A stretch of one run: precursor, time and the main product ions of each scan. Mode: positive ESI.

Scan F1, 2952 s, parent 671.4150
-----
[654.732,56]
[653.611,100]
[644.383,33]
[636.490,15]
[635.798,17]
[623.323,7]
[622.324,20]
[616.542,29]
[615.635,13]
[613.721,15]
[612.612,60]
[611.557,19]
[601.843,19]
[558.566,10]
[547.539,22]
[510.312,7]
[469.527,17]
[375.129,25]
[369.327,17]
[366.379,29]
[290.325,4]
[289.228,19]
[258.188,10]
[234.185,10]
[199.857,5]
[184.150,43]
[124.068,3]
-----

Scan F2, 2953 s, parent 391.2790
-----
[372.419,39]
[359.258,83]
[355.758,38]
[303.250,100]
[285.288,55]
[241.305,37]
[219.171,67]
[162.995,97]
[111.088,52]
[107.080,73]
-----

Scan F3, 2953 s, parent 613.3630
-----
[613.362,2]
[557.300,25]
[556.297,5]
[501.238,100]
[500.235,46]
[499.233,5]
[445.177,10]
[444.174,8]
-----

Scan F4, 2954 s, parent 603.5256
-----
[603.525,14]
[265.249,16]
[247.238,11]
[205.192,2]
[191.177,3]
[177.161,4]
[165.161,6]
[163.146,12]
[151.146,7]
[149.130,21]
[137.131,8]
[135.115,39]
[125.131,3]
[123.115,21]
[121.099,46]
[113.094,5]
[111.115,18]
[111.079,4]
[109.100,63]
[107.084,20]
[99.079,3]
[97.100,47]
[97.064,4]
[95.084,100]
[93.069,20]
[91.053,3]
-----

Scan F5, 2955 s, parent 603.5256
-----
[547.666,5]
[530.688,5]
[529.532,23]
[343.312,6]
[342.354,7]
[341.333,5]
[339.215,6]
[321.253,49]
[314.280,5]
[313.312,4]
[303.263,3]
[265.209,100]
[251.269,3]
[247.256,25]
[205.204,3]
[191.146,2]
[181.125,2]
[177.148,3]
[165.094,6]
[151.129,3]
[149.103,4]
[137.148,4]
[135.049,7]
-----

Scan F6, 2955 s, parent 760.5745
-----
[742.599,16]
[699.503,5]
[619.674,6]
[576.331,2]
[575.531,100]
[522.417,10]
[496.355,3]
[413.295,3]
[185.037,2]
[184.033,95]
-----

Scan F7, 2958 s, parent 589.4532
-----
[579.709,8]
[578.694,2]
[572.227,3]
[571.617,13]
[570.631,13]
[560.225,2]
[533.680,4]
[530.373,2]
[526.765,3]
[517.312,6]
[515.533,3]
[484.175,3]
[475.354,4]
[339.350,5]
[327.270,61]
[321.400,3]
[320.332,3]
[319.303,8]
[314.205,9]
[313.319,100]
[308.364,8]
[307.313,10]
[266.210,2]
[265.290,15]
[263.272,3]
[251.288,12]
[247.291,3]
[246.193,2]
[199.150,3]
[193.143,3]
[175.221,3]
-----

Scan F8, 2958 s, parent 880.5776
-----
[837.605,4]
[571.844,4]
[426.128,4]
[304.995,6]
[286.986,47]
[281.331,4]
[261.978,4]
[184.070,100]
[148.076,3]
[117.005,4]
-----

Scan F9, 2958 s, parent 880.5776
-----
[863.569,20]
[862.545,35]
[837.131,10]
[835.544,10]
[823.072,5]
[820.722,15]
[819.811,4]
[815.589,4]
[699.590,3]
[697.743,8]
[695.793,16]
[692.880,7]
[688.471,6]
[666.928,8]
[660.919,6]
[639.861,6]
[625.263,8]
[598.367,8]
[593.724,5]
[578.415,7]
[562.367,8]
[554.544,8]
[502.538,4]
[501.266,6]
[447.156,10]
[441.380,6]
[440.419,5]
[411.436,13]
[405.128,6]
[356.171,7]
[340.273,6]
[311.686,10]
[287.012,100]
[283.179,3]
[268.994,22]
[184.074,13]
-----

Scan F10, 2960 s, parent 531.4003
-----
[514.386,31]
[513.294,100]
[489.428,7]
[482.068,7]
[467.545,7]
[433.376,3]
[345.162,86]
[339.334,14]
[305.366,9]
[273.235,50]
[263.299,5]
[194.026,3]
[131.033,4]
[111.146,8]
-----

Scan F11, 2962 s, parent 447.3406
-----
[429.462,7]
[405.183,3]
[307.140,18]
[289.914,3]
[289.091,100]
[149.072,16]
[141.153,44]
-----

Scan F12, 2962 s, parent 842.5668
-----
[842.560,100]
[825.315,32]
[824.666,76]
[784.435,9]
[783.608,82]
[782.315,14]
[770.423,14]
[766.382,20]
[763.525,22]
[762.712,20]
[744.606,27]
[741.527,17]
[740.861,11]
[730.583,20]
[728.578,9]
[727.775,20]
[684.519,12]
[680.400,14]
[678.387,11]
[670.630,23]
[659.575,47]
[657.732,8]
[625.588,20]
[620.590,12]
[560.276,13]
[529.836,11]
[518.724,8]
[490.669,14]
[485.416,26]
[465.554,8]
[402.356,12]
[400.836,11]
[338.324,9]
[270.210,9]
[262.184,10]
[183.874,60]
-----

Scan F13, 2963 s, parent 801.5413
-----
[784.536,19]
[783.782,73]
[782.750,12]
[765.875,14]
[745.803,9]
[743.637,12]
[726.057,9]
[724.633,14]
[716.390,13]
[707.722,14]
[701.427,13]
[698.303,7]
[671.465,14]
[660.622,8]
[647.566,11]
[603.543,17]
[602.838,15]
[595.549,28]
[582.433,7]
[569.383,6]
[560.256,7]
[519.478,6]
[471.269,13]
[463.282,8]
[461.366,12]
[460.112,15]
[435.244,10]
[407.249,4]
[395.321,7]
[367.223,7]
[351.192,7]
[342.014,5]
[321.376,5]
[256.267,7]
[219.280,39]
[184.090,100]
-----

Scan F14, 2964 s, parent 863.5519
-----
[854.298,16]
[845.625,100]
[837.371,13]
[821.621,11]
[813.038,13]
[805.457,11]
[771.624,9]
[752.806,9]
[748.535,11]
[743.612,10]
[720.623,19]
[679.778,9]
[678.640,35]
[604.533,19]
[603.576,27]
[602.647,16]
[601.626,11]
[580.514,11]
[579.533,19]
[538.612,15]
[537.168,15]
[525.302,18]
[523.380,27]
[521.621,47]
[520.726,30]
[519.768,24]
[507.292,12]
[506.513,9]
[504.132,15]
[441.276,17]
[427.273,21]
[368.271,12]
[363.164,27]
[311.078,12]
[282.959,35]
[265.164,12]
-----

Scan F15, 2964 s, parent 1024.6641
-----
[1007.445,11]
[1006.657,100]
[862.540,8]
[844.637,13]
[700.625,3]
[682.688,8]
[538.532,4]
[520.600,23]
[502.591,2]
[264.293,4]
-----

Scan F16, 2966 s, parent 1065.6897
-----
[1047.548,37]
[1033.848,5]
[979.263,9]
[908.678,19]
[903.560,100]
[902.713,15]
[871.864,34]
[840.546,6]
[800.666,11]
[791.312,10]
[735.373,12]
[661.300,3]
[647.486,5]
[626.202,13]
[621.120,17]
[619.193,10]
[617.456,15]
[614.350,16]
[599.595,13]
[534.155,5]
[489.010,30]
[471.044,5]
[468.413,3]
-----

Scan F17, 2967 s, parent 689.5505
-----
[680.936,41]
[661.943,27]
[659.190,96]
[631.786,49]
[625.607,32]
[603.437,50]
[461.313,26]
[265.226,23]
[184.098,100]
[163.170,27]
-----

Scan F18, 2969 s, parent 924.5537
-----
[908.485,13]
[907.674,26]
[906.504,58]
[892.688,14]
[884.552,25]
[866.738,31]
[865.559,20]
[842.598,15]
[781.594,49]
[762.558,100]
[742.288,27]
[730.793,15]
[713.371,12]
[706.528,38]
[666.539,9]
[664.474,27]
[663.681,25]
[655.351,19]
[643.370,37]
[627.581,44]
[619.165,27]
[569.996,16]
[566.703,21]
[545.299,12]
[489.379,31]
[469.372,14]
[405.235,24]
[403.135,11]
[385.120,19]
[345.329,50]
[344.248,21]
[339.334,41]
[327.254,23]
[318.130,19]
[302.996,34]
[299.066,16]
-----

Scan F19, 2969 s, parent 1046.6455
-----
[1046.644,100]
[885.597,3]
[884.595,11]
-----

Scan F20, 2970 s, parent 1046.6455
-----
[885.770,12]
[884.697,100]
-----

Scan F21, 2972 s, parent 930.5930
-----
[921.698,72]
[913.697,80]
[912.818,98]
[911.766,59]
[909.695,15]
[906.778,36]
[895.416,15]
[884.938,49]
[860.639,41]
[858.773,32]
[842.696,44]
[838.742,57]
[830.718,37]
[811.360,38]
[797.398,26]
[785.596,60]
[771.301,36]
[759.616,85]
[673.527,82]
[670.698,31]
[644.077,31]
[643.326,49]
[636.313,48]
[581.048,45]
[562.417,68]
[486.238,24]
[465.531,16]
[464.431,73]
[441.429,40]
[411.268,38]
[359.924,38]
[349.863,16]
[348.020,14]
[322.950,20]
[287.003,100]
[239.757,16]
-----

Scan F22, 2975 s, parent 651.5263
-----
[651.524,87]
[341.301,22]
[267.266,10]
[201.161,14]
[185.130,9]
[185.074,12]
[184.071,73]
[183.114,7]
[181.098,7]
[173.130,20]
[171.114,15]
[169.099,9]
[161.130,13]
[159.114,28]
[157.099,16]
[147.114,18]
[145.099,41]
[143.083,26]
[141.068,9]
[137.131,9]
[135.115,13]
[133.099,35]
[131.084,72]
[129.068,23]
[123.115,29]
[121.099,22]
[119.084,55]
[117.068,59]
[111.115,17]
[109.100,59]
[107.084,34]
[105.068,62]
[97.100,32]
[95.084,100]
[93.069,58]
[91.053,87]
-----

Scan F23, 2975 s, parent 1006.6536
-----
[520.502,10]
[504.507,7]
[502.491,6]
[490.491,3]
[282.275,15]
[265.269,8]
[264.265,100]
[256.260,3]
[252.265,12]
[145.048,2]
[127.037,2]
[97.027,2]
-----

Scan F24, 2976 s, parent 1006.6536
-----
[844.644,49]
[682.573,17]
[521.532,3]
[520.535,100]
[504.523,9]
[503.435,2]
[502.518,62]
[490.600,3]
[264.225,52]
[256.197,2]
-----

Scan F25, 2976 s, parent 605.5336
-----
[605.533,7]
[267.256,3]
[266.253,8]
[265.249,7]
[248.241,4]
[247.239,3]
[165.161,3]
[164.149,3]
[163.146,6]
[150.134,11]
[149.130,17]
[138.134,2]
[137.130,5]
[136.118,22]
[135.115,37]
[124.118,9]
[123.115,16]
[122.103,24]
[121.099,52]
[113.094,3]
[112.119,6]
[111.115,18]
[111.079,5]
[110.103,20]
[109.100,57]
[108.087,9]
[107.084,24]
[99.079,2]
[98.103,17]
[97.100,47]
[97.063,4]
[96.088,33]
[95.084,100]
[94.072,9]
[93.069,27]
[91.053,2]
-----

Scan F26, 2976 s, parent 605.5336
-----
[587.529,4]
[549.545,3]
[532.377,2]
[531.650,31]
[530.593,13]
[513.358,7]
[512.621,2]
[456.296,2]
[401.216,3]
[340.383,5]
[325.318,3]
[323.306,14]
[322.258,49]
[321.315,25]
[304.891,4]
[304.216,4]
[295.187,4]
[286.169,3]
[267.186,31]
[266.225,100]
[265.300,87]
[252.225,5]
[247.299,19]
[224.087,3]
[209.100,3]
[207.161,3]
[192.206,3]
[178.178,8]
[166.203,3]
[163.103,5]
[155.202,6]
[153.090,2]
[152.035,5]
[150.159,10]
[149.054,4]
[135.124,9]
-----

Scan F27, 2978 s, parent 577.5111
-----
[577.510,100]
[267.264,2]
[265.249,14]
[247.238,6]
[239.233,9]
[237.218,7]
[221.223,2]
[219.208,3]
[177.161,1]
[165.161,3]
[163.146,4]
[153.125,3]
[151.146,5]
[149.130,11]
[139.109,1]
[137.131,10]
[135.115,20]
[125.131,3]
[125.094,2]
[123.115,18]
[121.100,21]
[111.115,10]
[111.079,2]
[109.100,34]
[107.084,6]
[99.079,1]
[97.100,24]
[95.084,54]
[93.069,6]
-----

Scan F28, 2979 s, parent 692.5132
-----
[675.530,4]
[647.804,3]
[633.529,2]
[577.740,4]
[576.451,3]
[569.516,3]
[505.576,2]
[482.331,4]
[468.503,3]
[437.342,10]
[185.013,5]
[184.029,100]
-----

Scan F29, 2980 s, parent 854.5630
-----
[837.688,4]
[836.756,32]
[835.323,9]
[822.433,4]
[818.680,5]
[812.579,6]
[808.618,3]
[796.778,7]
[753.606,85]
[722.590,3]
[701.922,4]
[634.515,6]
[633.487,4]
[600.143,2]
[592.710,6]
[588.307,7]
[586.631,4]
[568.222,5]
[560.364,4]
[540.418,5]
[518.320,7]
[506.992,2]
[502.433,3]
[498.284,4]
[397.197,3]
[291.300,6]
[234.257,3]
[222.025,53]
[184.062,100]
[171.856,3]
-----

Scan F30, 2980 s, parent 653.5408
-----
[653.538,100]
[265.249,29]
[247.238,14]
[203.176,32]
[185.130,8]
[175.146,9]
[173.129,6]
[171.114,6]
[163.146,11]
[161.130,12]
[159.114,11]
[153.125,6]
[151.145,8]
[149.130,24]
[147.115,22]
[145.099,18]
[143.084,8]
[139.110,8]
[137.131,8]
[135.115,48]
[133.099,46]
[131.084,32]
[125.094,7]
[123.115,24]
[121.099,63]
[119.084,61]
[117.068,21]
[111.115,16]
[109.100,61]
[107.084,35]
[105.068,49]
[99.079,10]
[97.100,36]
[95.084,97]
[93.069,47]
[91.053,67]
-----

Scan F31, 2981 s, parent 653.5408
-----
[636.492,9]
[635.568,27]
[579.584,10]
[561.562,11]
[371.396,100]
[353.434,23]
[343.318,16]
[342.331,17]
[341.372,10]
[339.276,72]
[335.254,10]
[321.315,24]
[315.301,14]
[297.255,29]
[287.258,9]
[269.224,11]
[267.266,11]
[265.289,62]
[259.218,11]
[247.169,12]
[243.225,11]
[227.154,15]
[223.234,10]
[217.209,20]
[215.100,24]
[211.192,8]
[203.171,23]
[201.187,18]
[197.231,13]
[187.117,10]
[175.058,10]
[171.017,12]
[164.954,8]
[161.100,17]
[159.154,9]
[142.873,9]
-----

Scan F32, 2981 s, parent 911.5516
-----
[911.553,31]
[749.509,12]
[651.523,22]
[395.309,10]
[385.272,11]
[367.258,78]
[341.300,100]
[311.232,83]
[293.222,36]
[285.020,9]
[284.019,15]
[283.237,16]
[283.014,48]
[269.223,25]
[227.176,11]
[225.161,8]
[213.159,23]
[211.144,10]
[209.130,11]
[199.145,19]
[197.129,14]
[195.113,8]
[185.130,13]
[184.071,50]
[183.113,9]
[181.098,9]
[171.114,13]
[169.099,13]
[159.114,8]
[157.100,8]
[145.098,9]
[143.084,10]
[131.083,12]
[109.100,11]
[98.982,11]
[95.084,15]
-----

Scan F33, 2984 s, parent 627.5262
-----
[627.524,60]
[393.295,11]
[341.300,50]
[339.284,100]
[271.238,12]
[265.249,16]
[247.237,6]
[205.192,16]
[203.177,8]
[173.130,10]
[163.146,7]
[161.130,8]
[159.114,13]
[151.146,7]
[149.130,22]
[147.115,10]
[145.099,12]
[137.131,9]
[135.115,51]
[133.099,21]
[131.084,20]
[123.115,24]
[123.079,4]
[121.099,69]
[119.084,22]
[117.068,8]
[111.116,13]
[111.079,4]
[109.100,61]
[107.084,41]
[105.068,20]
[97.100,33]
[97.064,16]
[95.084,87]
[93.069,55]
[91.053,29]
-----

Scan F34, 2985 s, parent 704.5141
-----
[688.781,3]
[687.970,4]
[186.081,5]
[185.040,18]
[183.990,100]
-----

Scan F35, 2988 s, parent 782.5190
-----
[583.499,7]
[509.462,4]
[186.075,6]
[185.074,18]
[184.071,100]
[124.998,2]
[102.054,11]
-----

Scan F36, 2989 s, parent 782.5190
-----
[765.642,5]
[764.506,11]
[723.647,7]
[719.635,3]
[700.493,7]
[688.481,6]
[681.636,27]
[646.535,2]
[599.478,8]
[584.384,4]
[583.570,100]
[581.465,6]
[564.420,15]
[528.529,4]
[526.021,3]
[509.570,19]
[467.459,3]
[427.291,5]
[409.468,4]
[303.154,3]
[285.266,2]
[283.272,2]
[239.106,3]
[201.132,4]
[186.032,14]
[185.060,9]
[184.062,77]
-----

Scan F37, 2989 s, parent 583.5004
-----
[583.499,51]
[565.489,9]
[509.463,6]
[491.455,7]
[285.218,15]
[279.264,100]
[269.224,4]
[219.171,9]
[203.177,10]
[201.160,5]
[185.130,4]
[171.114,6]
[161.130,5]
[159.114,4]
[157.099,5]
[149.131,8]
[147.115,7]
[145.099,7]
[135.115,20]
[133.099,12]
[131.084,9]
[129.067,4]
[123.115,8]
[121.100,40]
[119.084,16]
[117.068,8]
[111.116,6]
[111.079,4]
[109.100,26]
[107.084,20]
[105.069,12]
[97.100,14]
[97.064,21]
[95.084,42]
[93.069,24]
[91.053,15]
-----

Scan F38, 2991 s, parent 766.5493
-----
[749.550,33]
[748.586,42]
[747.896,4]
[734.474,6]
[723.681,3]
[708.624,7]
[707.545,10]
[706.462,3]
[690.647,4]
[685.626,3]
[678.669,3]
[668.648,4]
[667.514,3]
[632.341,4]
[630.580,4]
[625.532,100]
[624.711,11]
[623.589,5]
[607.565,5]
[583.495,5]
[581.386,5]
[577.624,26]
[555.458,3]
[482.271,3]
[476.448,3]
[475.342,5]
[463.484,3]
[403.314,18]
[375.338,3]
[364.235,4]
[354.356,3]
[341.330,4]
[292.285,4]
[267.222,3]
[184.936,6]
[183.967,50]
-----

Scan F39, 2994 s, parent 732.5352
-----
[186.019,14]
[185.003,28]
[184.020,100]
-----

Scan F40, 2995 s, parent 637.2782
-----
[619.596,3]
[582.292,12]
[581.241,100]
[549.001,2]
[526.179,9]
[525.173,14]
[450.077,44]
[449.214,43]
[393.081,6]
[375.027,2]
[370.219,4]
[369.263,6]
[368.234,4]
[337.066,5]
[314.035,5]
[257.069,4]
[231.057,3]
[197.046,2]
-----

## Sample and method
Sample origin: Homo sapiens
Acquired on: LTQ Orbitrap Velos
Preparation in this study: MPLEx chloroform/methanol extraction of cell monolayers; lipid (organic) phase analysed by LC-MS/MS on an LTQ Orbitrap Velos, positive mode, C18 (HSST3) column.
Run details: treatment: pandemic H1N1 influenza virus (Cal04); method: lipidomics LC-MS/MS, positive mode, C18 column, LTQ Orbitrap Velos; extract: MPLEx chloroform/methanol, organic phase (lipids); time: 24 h; material: cultured lung cells, lipid extract; strain: Calu-3
Project: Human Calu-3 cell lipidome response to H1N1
